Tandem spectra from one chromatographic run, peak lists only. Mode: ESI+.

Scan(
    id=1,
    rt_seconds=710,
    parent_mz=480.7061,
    mass_to_charge=[142.0577,226.9476,228.2286,243.9349,256.3029,258.2759,296.3241,315.1487,376.6906,412.9572,413.2627,440.2783,441.2923,442.0988,442.3040,442.3605,442.3982,443.3070,477.3296,477.5601,479.0139],
    rel_int=[0.12,0.11,0.13,0.14,0.16,0.12,0.12,0.18,0.14,0.12,0.11,0.12,1.00,0.09,0.62,0.21,0.12,0.19,0.14,0.11,0.15]
)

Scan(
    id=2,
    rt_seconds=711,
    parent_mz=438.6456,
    mass_to_charge=[158.9596,209.1160,214.2529,214.8680,226.9459,234.0484,247.2210,284.1185,301.1718,306.1302,315.1575,321.8684,322.9552,330.8320,336.2332,339.8816,370.0757,371.1602,383.0247,404.1992,422.2012,436.2532],
    rel_int=[0.38,0.28,0.32,0.24,0.28,0.23,0.29,0.24,0.40,0.22,0.42,0.22,0.22,0.25,0.23,0.23,0.23,1.00,0.36,0.27,0.31,0.26]
)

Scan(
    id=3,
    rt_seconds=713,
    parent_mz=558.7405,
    mass_to_charge=[90.9777,135.0506,136.1165,158.9589,200.9535,216.9178,218.9178,226.9480,265.9626,284.9129,326.8713,352.7949,352.8891,362.9185,366.9053,420.8835,488.7642,488.8888,510.5411,553.6739,555.8443,556.5684],
    rel_int=[0.21,0.21,0.17,0.37,0.24,0.17,0.28,1.00,0.18,0.20,0.17,0.18,0.21,0.25,0.18,0.28,0.17,0.19,0.20,0.18,0.66,0.22]
)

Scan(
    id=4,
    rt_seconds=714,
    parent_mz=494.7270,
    mass_to_charge=[144.8510,159.0021,168.1808,205.1565,227.0053,246.7906,257.9107,272.7296,282.0081,283.2530,295.0101,363.0143,363.2789,431.0157,451.9357,453.8934,455.4207,457.2491,465.8982,466.1796,492.5566,492.6688],
    rel_int=[0.03,0.21,0.02,0.02,1.00,0.03,0.02,0.03,0.02,0.02,0.06,0.29,0.02,0.05,0.02,0.03,0.02,0.03,0.05,0.03,0.04,0.07]
)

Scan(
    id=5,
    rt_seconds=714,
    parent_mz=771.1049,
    mass_to_charge=[80.0354,113.1094,159.0004,160.9675,227.0062,295.0139,313.0035,363.0150,398.3928,431.0185,432.0179,494.4846,499.0238,567.0256,569.0331,585.5166,631.6143,635.0400,658.7047,673.9338,703.0389,705.7917],
    rel_int=[0.06,0.05,0.41,0.05,1.00,0.09,0.05,0.23,0.06,0.21,0.07,0.05,0.28,0.21,0.06,0.05,0.07,0.21,0.05,0.05,0.08,0.05]
)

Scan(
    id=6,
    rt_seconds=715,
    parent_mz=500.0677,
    mass_to_charge=[90.9961,152.8867,159.0012,159.0464,160.0118,160.8286,184.9340,227.0052,228.0106,229.0092,270.3011,295.0143,320.9398,332.2544,363.0155,388.9461,432.3738,457.4023,496.9398,497.4556,497.5537,497.7299],
    rel_int=[0.04,0.04,0.15,0.05,0.04,0.04,0.04,1.00,0.04,0.08,0.05,0.13,0.04,0.05,0.18,0.10,0.05,0.03,0.04,0.06,0.04,0.04]
)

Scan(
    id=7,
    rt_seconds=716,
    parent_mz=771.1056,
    mass_to_charge=[159.0434,159.0704,227.0645,228.0746,228.1383,295.0914,333.0459,358.0618,363.1094,427.8914,431.1318,499.1528,500.1617,558.7424,567.1766,633.7354,635.1940,635.2498,642.5107,704.2216,704.6284,768.9660],
    rel_int=[0.51,0.08,1.00,0.11,0.08,0.12,0.07,0.08,0.21,0.08,0.36,0.36,0.13,0.09,0.44,0.08,0.37,0.08,0.09,0.07,0.11,0.08]
)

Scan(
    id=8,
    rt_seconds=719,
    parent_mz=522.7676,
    mass_to_charge=[184.9362,207.1940,209.1325,227.0155,228.0061,236.7782,252.9384,255.0829,257.1791,271.3048,318.9535,320.9443,406.4716,416.9563,430.8365,483.6967,488.1679,520.5872,520.7220],
    rel_int=[0.58,0.57,0.54,0.63,0.60,0.63,1.00,0.60,0.57,0.54,0.77,0.49,0.60,0.68,0.75,0.55,0.60,0.63,0.46]
)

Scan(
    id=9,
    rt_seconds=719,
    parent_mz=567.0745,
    mass_to_charge=[157.1412,159.0036,177.1509,200.1493,227.0086,228.0100,252.9827,283.3468,295.0121,363.0183,364.0167,364.0462,370.3474,431.0234,432.0331,454.4115,467.6519,500.0077,502.6819,520.6939,530.6651,564.7523],
    rel_int=[0.11,0.57,0.11,0.11,1.00,0.20,0.11,0.11,0.28,0.53,0.24,0.13,0.10,0.46,0.16,0.12,0.11,0.11,0.10,0.13,0.19,0.12]
)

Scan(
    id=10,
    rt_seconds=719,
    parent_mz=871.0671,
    mass_to_charge=[82.9961,159.0030,216.9798,227.0072,293.0310,330.9753,363.0191,431.0218,499.0302,530.9891,533.3839,567.0372,570.5401,592.9743,593.4283,635.0454,636.0846,663.6928,701.6551,703.0406,703.7762,868.8000],
    rel_int=[0.10,0.25,0.09,1.00,0.10,0.10,0.33,0.20,0.13,0.09,0.11,0.36,0.12,0.12,0.22,0.15,0.14,0.10,0.10,0.31,0.09,0.09]
)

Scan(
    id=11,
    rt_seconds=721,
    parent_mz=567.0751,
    mass_to_charge=[107.1472,159.0042,227.0078,254.3136,287.2192,295.0155,363.0183,363.0842,364.0224,396.8051,414.1596,430.0756,431.0260,441.0968,492.8176,499.0175,501.0575,530.6537,558.5685,563.0183,564.4077,564.6089],
    rel_int=[0.10,0.51,0.61,0.09,0.07,0.18,1.00,0.07,0.15,0.07,0.08,0.07,0.32,0.07,0.07,0.13,0.08,0.11,0.08,0.10,0.07,0.11]
)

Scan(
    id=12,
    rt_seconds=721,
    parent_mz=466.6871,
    mass_to_charge=[135.0347,159.0002,227.0079,241.8120,279.0503,295.0099,353.8945,399.9397,401.0989,431.0214,440.8711,451.8893],
    rel_int=[0.24,0.26,1.00,0.22,0.25,0.23,0.24,0.21,0.23,0.21,0.32,0.27]
)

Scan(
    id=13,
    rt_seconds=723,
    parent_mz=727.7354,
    mass_to_charge=[159.0040,200.9997,220.1569,228.0110,242.9829,295.0263,320.9398,367.0014,420.9961,451.4652,510.9156,516.0215,575.1825,632.6324,635.0478,684.5215,685.6101,686.6110,686.8462,687.6168,725.6916,725.7552],
    rel_int=[0.09,0.05,0.05,0.05,0.04,0.04,0.09,0.05,0.05,0.04,0.04,0.05,0.04,0.05,0.05,0.05,1.00,0.37,0.04,0.09,0.10,0.06]
)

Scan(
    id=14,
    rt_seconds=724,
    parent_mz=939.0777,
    mass_to_charge=[158.9603,195.1536,202.9793,226.9487,227.9530,294.9420,300.1386,362.9256,400.2191,430.9096,498.9062,535.2949,566.8913,567.2831,598.3724,634.8720,635.2866,655.1397,663.2286,737.8188,902.5709,936.6212],
    rel_int=[0.16,0.10,0.11,1.00,0.10,0.22,0.10,0.19,0.11,0.15,0.20,0.10,0.17,0.11,0.12,0.19,0.10,0.10,0.11,0.10,0.10,0.13]
)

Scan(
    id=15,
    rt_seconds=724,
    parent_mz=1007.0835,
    mass_to_charge=[158.9620,211.9950,226.9483,294.9414,313.9974,395.1310,430.9134,457.2945,495.5604,498.9008,628.2490,647.2523,702.8665,729.3342,798.7484,838.8320,865.7101,907.8103,953.7660,969.7705,974.7963,975.3193],
    rel_int=[0.16,0.09,1.00,0.08,0.07,0.07,0.09,0.08,0.13,0.13,0.09,0.11,0.12,0.07,0.11,0.10,0.10,0.08,0.08,0.09,0.08,0.08]
)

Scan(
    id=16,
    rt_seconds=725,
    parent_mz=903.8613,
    mass_to_charge=[158.9592,159.9646,226.9489,294.9369,362.9251,431.9210,460.2179,515.2328,519.2303,520.2393,566.8963,575.2628,576.2642,607.2770,634.8698,635.2847,661.2990,662.2977,702.8672,770.8666,838.8407,839.4949],
    rel_int=[0.24,0.11,1.00,0.23,0.40,0.21,0.13,0.18,0.13,0.14,0.22,0.26,0.27,0.14,0.30,0.13,0.27,0.22,0.33,0.19,0.17,0.21]
)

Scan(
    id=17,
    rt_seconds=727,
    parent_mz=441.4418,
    mass_to_charge=[100.0986,165.1419,175.0789,183.0748,218.9710,227.0110,240.9638,261.0964,301.0775,305.2225,315.2335,352.0372,352.3696,353.4091,360.1844,371.2459,371.2843,371.3265,380.0185,397.4106,439.2628,439.6959],
    rel_int=[0.67,1.00,0.91,0.68,0.83,0.68,0.85,0.94,0.81,0.65,0.70,0.96,0.87,0.65,0.85,0.67,0.81,0.68,0.68,0.81,0.87,0.80]
)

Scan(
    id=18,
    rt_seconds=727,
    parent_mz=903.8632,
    mass_to_charge=[194.1866,227.0065,363.0180,364.0198,431.0244,492.3752,499.0212,515.3694,519.3663,520.3810,548.4142,567.0317,575.4095,576.4065,606.4493,635.0386,661.4678,662.4766,703.0456,839.0632,839.6999,840.7007],
    rel_int=[0.13,1.00,0.38,0.14,0.21,0.14,0.20,0.19,0.16,0.16,0.13,0.17,0.32,0.30,0.12,0.43,0.41,0.17,0.16,0.13,0.13,0.17]
)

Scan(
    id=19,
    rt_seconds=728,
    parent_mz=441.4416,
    mass_to_charge=[152.9129,227.0098,263.3247,279.1769,308.2882,314.1383,348.7412,371.2473,372.2531,438.1507],
    rel_int=[0.84,0.93,0.98,0.98,0.93,1.00,0.95,0.84,0.91,0.84]
)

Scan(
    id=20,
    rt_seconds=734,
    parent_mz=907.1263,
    mass_to_charge=[158.9614,226.9500,362.9263,363.9182,430.9128,498.8928,515.2395,566.8849,575.2646,576.2650,634.8779,635.8850,635.8995,661.2945,662.3153,702.8642,770.8483,838.8392,839.4913,903.5618,904.5652,905.5723],
    rel_int=[0.11,1.00,0.37,0.11,0.16,0.34,0.11,0.21,0.16,0.13,0.48,0.10,0.10,0.14,0.12,0.37,0.57,0.09,0.15,0.32,0.41,0.22]
)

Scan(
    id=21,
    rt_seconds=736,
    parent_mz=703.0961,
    mass_to_charge=[159.0021,178.2112,227.0070,229.0142,295.0125,297.1942,363.0185,364.0230,431.0233,433.0269,499.0255,563.0259,567.0352,568.0397,570.5276,620.8022,635.0294,636.6586,663.6309,669.6355,691.8104,700.6656],
    rel_int=[0.58,0.08,1.00,0.10,0.10,0.08,0.29,0.08,0.95,0.11,0.18,0.07,0.21,0.09,0.12,0.08,0.11,0.10,0.10,0.08,0.07,0.09]
)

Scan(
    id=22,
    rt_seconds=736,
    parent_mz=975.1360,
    mass_to_charge=[159.0029,160.0078,227.0068,229.0152,242.9796,283.1543,295.0154,308.6995,337.0169,363.0157,369.2357,431.0214,494.1116,497.0406,567.0406,635.0338,703.0391,704.0336,771.0490,839.0539,839.7079,840.6967],
    rel_int=[0.17,0.05,1.00,0.06,0.06,0.05,0.10,0.06,0.05,0.28,0.05,0.18,0.06,0.05,0.05,0.07,0.16,0.10,0.18,0.12,0.12,0.10]
)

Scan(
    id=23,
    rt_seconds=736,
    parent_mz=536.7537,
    mass_to_charge=[184.9352,227.0051,266.0147,269.0262,279.2656,312.2419,333.9604,355.3990,367.0011,389.9542,441.4076,453.9003,456.9542,472.9069,473.0107,492.9884,505.4588,508.7399,533.5818,534.4695,534.6066,534.6927],
    rel_int=[0.39,0.47,0.31,0.31,0.38,0.44,0.35,0.37,0.37,0.34,0.56,0.64,0.35,0.36,0.36,0.38,0.33,0.45,1.00,0.34,0.49,0.50]
)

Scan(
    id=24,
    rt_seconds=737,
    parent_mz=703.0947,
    mass_to_charge=[91.0229,159.0443,160.0441,160.0771,206.2106,214.9140,227.0659,228.0719,229.0393,295.0840,363.1140,419.4124,431.1365,432.1399,433.1477,437.2009,439.4391,454.4170,499.1604,567.1865,569.6798,699.8417],
    rel_int=[0.05,0.29,0.07,0.06,0.06,0.05,1.00,0.11,0.06,0.06,0.27,0.07,0.84,0.10,0.07,0.06,0.06,0.06,0.21,0.27,0.10,0.05]
)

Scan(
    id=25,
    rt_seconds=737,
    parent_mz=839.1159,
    mass_to_charge=[133.1008,159.0443,227.0665,295.0875,330.1981,361.4203,363.1118,364.1222,431.1312,433.1560,561.6240,565.2200,567.1785,583.5473,635.2015,636.2063,649.7349,684.1888,703.2266,705.2344,771.2434,836.1064],
    rel_int=[0.05,0.19,1.00,0.07,0.05,0.05,0.11,0.05,0.33,0.05,0.05,0.05,0.27,0.14,0.09,0.09,0.06,0.05,0.30,0.06,0.12,0.05]
)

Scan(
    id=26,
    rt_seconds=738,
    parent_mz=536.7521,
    mass_to_charge=[128.9468,133.0595,159.0416,184.9795,189.0698,227.0669,351.9907,405.1327,433.1394,435.1153,441.5161,452.0097,453.1829,454.0148,455.0070,472.0241,480.0222,533.5955,533.7183,534.5966,534.8046,534.8348],
    rel_int=[0.68,0.71,0.75,0.75,0.60,0.57,0.66,0.60,0.62,0.66,0.94,0.76,0.62,0.62,0.59,0.59,0.69,0.66,0.88,1.00,0.60,0.65]
)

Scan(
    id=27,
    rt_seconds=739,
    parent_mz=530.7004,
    mass_to_charge=[91.0289,157.0644,159.0449,160.0500,227.0672,228.0680,228.1792,232.0628,315.8063,323.9419,351.7566,363.1149,364.1098,366.8691,379.6765,436.1914,497.0740,498.5265,499.1534,528.8179,528.9262],
    rel_int=[0.22,0.17,0.36,0.21,1.00,0.16,0.16,0.21,0.20,0.25,0.18,0.16,0.24,0.16,0.21,0.18,0.24,0.17,0.16,0.29,0.22]
)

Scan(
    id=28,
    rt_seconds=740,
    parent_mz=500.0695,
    mass_to_charge=[62.0631,159.0446,170.0359,184.9840,227.0672,228.0718,229.0684,230.0716,245.0932,253.0057,275.2485,295.0937,297.1868,363.1168,364.1166,365.2008,431.1243,433.1533,452.7141,496.8341,497.0829,497.4780],
    rel_int=[0.03,0.21,0.03,0.03,1.00,0.03,0.03,0.03,0.03,0.03,0.04,0.04,0.04,0.11,0.03,0.04,0.04,0.03,0.05,0.06,0.03,0.03]
)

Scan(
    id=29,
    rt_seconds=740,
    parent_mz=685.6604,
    mass_to_charge=[104.1123,146.1921,214.7691,227.0673,235.2523,263.2933,363.1135,369.0998,411.0652,431.1414,448.1338,469.8422,486.7122,497.3455,522.8688,567.1897,571.1639,622.9526,635.2021,682.8388,683.7737,683.9756],
    rel_int=[0.23,0.21,0.22,1.00,0.22,0.21,0.76,0.23,0.26,0.86,0.31,0.25,0.20,0.23,0.23,0.31,0.22,0.22,0.20,0.24,0.28,0.30]
)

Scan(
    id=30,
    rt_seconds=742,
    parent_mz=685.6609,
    mass_to_charge=[108.0258,145.8165,155.0871,159.0455,185.2302,227.0667,243.2979,272.3363,363.1068,367.6775,416.1696,421.0858,431.1433,432.1259,476.5794,551.4061,554.0224,567.2251,661.0709,676.5622,683.7775,683.9000],
    rel_int=[0.18,0.20,0.19,0.46,0.20,1.00,0.18,0.15,0.43,0.18,0.22,0.15,0.22,0.15,0.18,0.16,0.16,0.16,0.15,0.17,0.23,0.22]
)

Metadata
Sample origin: Cyanobacteria
Mass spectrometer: maXis
Preparation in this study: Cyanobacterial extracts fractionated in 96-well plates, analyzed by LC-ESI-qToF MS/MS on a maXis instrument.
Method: LC-ESI-qToF MS/MS, maXis
Study: Cyanobacteria
